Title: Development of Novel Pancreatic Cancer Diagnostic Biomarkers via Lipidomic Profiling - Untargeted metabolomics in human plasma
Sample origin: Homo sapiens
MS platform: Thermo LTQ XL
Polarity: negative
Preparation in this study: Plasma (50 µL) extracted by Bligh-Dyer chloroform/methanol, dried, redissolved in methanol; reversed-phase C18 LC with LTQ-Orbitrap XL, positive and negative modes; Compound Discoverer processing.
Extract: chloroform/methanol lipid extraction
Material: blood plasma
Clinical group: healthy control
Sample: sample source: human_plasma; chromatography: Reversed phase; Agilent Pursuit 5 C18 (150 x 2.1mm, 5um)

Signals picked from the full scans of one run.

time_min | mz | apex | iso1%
0.09 | 97.0 | 5.4e4 | -
0.21 | 91.0 | 7.4e5 | -
0.21 | 384.9 | 7.0e4 | -
0.50 | 306.9 | 5.0e4 | -
0.80 | 91.0 | 8.2e5 | -
1.01 | 384.9 | 4.8e4 | -
1.09 | 91.0 | 4.9e5 | -
1.09 | 173.1 | 6.2e4 | -
1.13 | 154.9 | 2.5e5 | -
1.13 | 156.9 | 1.7e5 | -
1.14 | 160.8 | 9.5e5 | -
1.14 | 162.8 | 8.9e5 | -
1.14 | 164.8 | 2.8e5 | -
1.18 | 94.9 | 1.5e6 | -
1.18 | 150.9 | 1.5e6 | -
1.18 | 152.9 | 1.5e6 | -
1.18 | 268.8 | 1.1e6 | -
1.18 | 210.8 | 8.8e5 | -
1.18 | 266.8 | 7.4e5 | -
1.18 | 208.8 | 7.0e5 | -
1.18 | 270.8 | 6.8e5 | -
1.18 | 154.9 | 4.7e5 | -
1.18 | 212.8 | 4.2e5 | -
1.19 | 215.0 | 4.6e6 | -
1.19 | 217.0 | 1.4e6 | -
1.19 | 92.9 | 1.3e6 | -
1.19 | 284.8 | 3.2e5 | -
1.19 | 167.0 | 2.6e5 | -
1.23 | 218.9 | 3.9e5 | -
1.24 | 220.9 | 4.0e5 | -
1.24 | 278.8 | 3.3e5 | -
1.27 | 209.1 | 5.8e5 | -
1.29 | 179.1 | 1.9e6 | -
1.29 | 228.9 | 4.0e5 | -
1.30 | 170.9 | 5.0e5 | -
1.30 | 225.1 | 1.6e6 | -
1.30 | 105.0 | 6.4e5 | -
1.30 | 199.0 | 2.7e5 | -
1.31 | 113.0 | 2.5e6 | -
1.31 | 103.0 | 1.8e6 | -
1.35 | 157.0 | 5.0e5 | -
1.35 | 238.9 | 4.4e5 | -
1.35 | 181.0 | 4.3e5 | -
1.35 | 249.0 | 2.9e5 | -
1.37 | 91.0 | 5.5e5 | -
1.39 | 269.1 | 7.7e5 | -
1.40 | 89.0 | 5.6e5 | -
1.40 | 147.0 | 5.3e5 | -
1.43 | 167.0 | 5.7e5 | -
1.46 | 150.9 | 6.3e5 | -
1.46 | 152.9 | 6.0e5 | -
1.46 | 210.8 | 3.6e5 | -
1.46 | 266.8 | 2.4e5 | -
1.46 | 270.8 | 2.4e5 | -
1.49 | 367.2 | 1.2e6 | -
1.50 | 129.1 | 6.3e5 | -
1.57 | 197.8 | 6.8e5 | -
1.57 | 195.8 | 5.4e5 | -
1.57 | 199.8 | 3.4e5 | -
1.58 | 369.2 | 3.6e5 | -
1.60 | 160.8 | 1.2e6 | -
1.60 | 162.8 | 1.2e6 | -
1.60 | 164.8 | 3.8e5 | -
1.78 | 344.0 | 3.0e5 | -
1.94 | 410.2 | 3.3e6 | 23
1.94 | 420.2 | 3.1e6 | 23
1.94 | 412.2 | 1.1e6 | 20
1.94 | 374.2 | 4.0e5 | -
1.97 | 239.1 | 3.7e5 | -
1.99 | 91.0 | 4.2e5 | -
2.03 | 210.8 | 1.2e5 | -
2.09 | 154.9 | 1.1e5 | -
2.14 | 269.8 | 1.4e5 | -
2.14 | 271.8 | 1.4e5 | -
2.14 | 233.9 | 1.2e5 | -
2.24 | 293.2 | 8.4e5 | 18
2.24 | 329.2 | 3.8e5 | -
2.24 | 191.1 | 3.6e5 | -
2.24 | 351.1 | 1.2e5 | -
2.24 | 331.1 | 1.0e5 | -
2.30 | 219.8 | 1.8e5 | -
2.33 | 257.8 | 2.1e5 | -
2.33 | 255.8 | 2.0e5 | -
2.33 | 221.8 | 1.3e5 | -
2.37 | 233.9 | 9.2e4 | -
2.37 | 269.8 | 9.0e4 | -
2.55 | 91.0 | 5.4e5 | -
2.60 | 164.9 | 1.7e5 | -
2.61 | 105.0 | 1.6e5 | -
2.67 | 267.1 | 1.7e5 | -
2.71 | 103.0 | 4.7e5 | -
2.71 | 213.0 | 1.4e5 | -
2.71 | 448.3 | 7.3e4 | -
2.71 | 89.0 | 6.0e4 | -
2.71 | 119.9 | 5.8e4 | -
2.79 | 141.0 | 5.1e4 | -
2.83 | 265.1 | 2.2e5 | -
2.89 | 233.2 | 1.7e5 | -
2.90 | 155.0 | 5.1e4 | -
2.94 | 232.9 | 5.9e4 | -
